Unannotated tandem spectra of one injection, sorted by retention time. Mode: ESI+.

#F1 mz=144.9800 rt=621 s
peak_list = {62.929: 24, 103.955: 13, 121.966: 100, 144.982: 2}

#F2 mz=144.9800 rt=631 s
peak_list = {62.929: 17, 103.955: 12, 121.966: 100, 144.982: 2}

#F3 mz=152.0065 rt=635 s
peak_list = {66.921: 8, 68.049: 8, 88.004: 100, 97.009: 46, 100.014: 10, 111.020: 13}

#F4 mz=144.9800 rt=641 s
peak_list = {62.929: 21, 103.955: 17, 121.966: 100, 144.982: 3}

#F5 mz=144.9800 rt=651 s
peak_list = {62.929: 18, 103.955: 13, 121.966: 100, 144.982: 2}

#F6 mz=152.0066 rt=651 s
peak_list = {50.017: 10, 68.050: 24, 88.004: 100, 94.130: 13, 97.009: 26, 115.964: 22, 133.974: 15}

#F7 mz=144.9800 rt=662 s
peak_list = {62.929: 19, 103.955: 14, 121.966: 100, 144.983: 3}

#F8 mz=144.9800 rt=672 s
peak_list = {62.929: 24, 103.956: 15, 121.966: 100}

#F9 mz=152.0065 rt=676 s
peak_list = {88.004: 100, 89.002: 14, 97.009: 56, 115.964: 13, 134.998: 11}

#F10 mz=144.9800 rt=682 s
peak_list = {62.929: 22, 103.956: 12, 121.966: 100, 144.982: 3}

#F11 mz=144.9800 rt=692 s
peak_list = {62.929: 20, 103.955: 16, 121.966: 100}

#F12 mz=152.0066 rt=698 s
peak_list = {65.918: 8, 88.004: 100, 89.002: 20, 97.010: 40, 100.014: 10, 115.964: 22, 136.938: 10}

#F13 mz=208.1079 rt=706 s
peak_list = {83.061: 6, 84.045: 16, 107.061: 9, 108.044: 15, 111.067: 4, 115.964: 39, 116.962: 5, 117.959: 62, 124.087: 16, 124.112: 4, 125.071: 22, 125.082: 22, 133.974: 5, 135.092: 5, 135.970: 9, 148.088: 23, 148.113: 5, 149.060: 19, 149.071: 100, 149.082: 14, 149.107: 31, 150.066: 53, 150.103: 5, 162.103: 4, 163.087: 7, 165.102: 7, 165.114: 32, 166.097: 82, 166.109: 16, 166.134: 4, 167.081: 16, 167.094: 35, 190.097: 66, 191.080: 7, 191.097: 4, 208.106: 73}

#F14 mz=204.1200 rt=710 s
peak_list = {72.937: 7, 90.948: 3, 112.967: 12, 113.964: 100, 121.077: 3, 122.071: 17, 130.978: 3, 131.974: 34, 146.072: 3, 154.990: 9, 162.102: 5, 162.128: 4, 163.098: 7, 186.103: 3, 187.097: 6}

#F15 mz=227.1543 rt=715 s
peak_list = {58.893: 5, 64.955: 6, 90.977: 11, 227.154: 100}

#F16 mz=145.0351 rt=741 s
peak_list = {62.929: 4, 84.960: 10, 97.007: 9, 103.955: 3, 104.008: 3, 121.966: 21, 122.019: 100, 126.955: 3}

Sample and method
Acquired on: Q Exactive
Study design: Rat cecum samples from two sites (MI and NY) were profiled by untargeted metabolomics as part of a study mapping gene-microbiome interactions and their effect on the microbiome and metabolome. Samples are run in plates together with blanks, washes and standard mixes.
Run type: blank
Method: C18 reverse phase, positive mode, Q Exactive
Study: CMI - SEED - Cecum Metabolomics
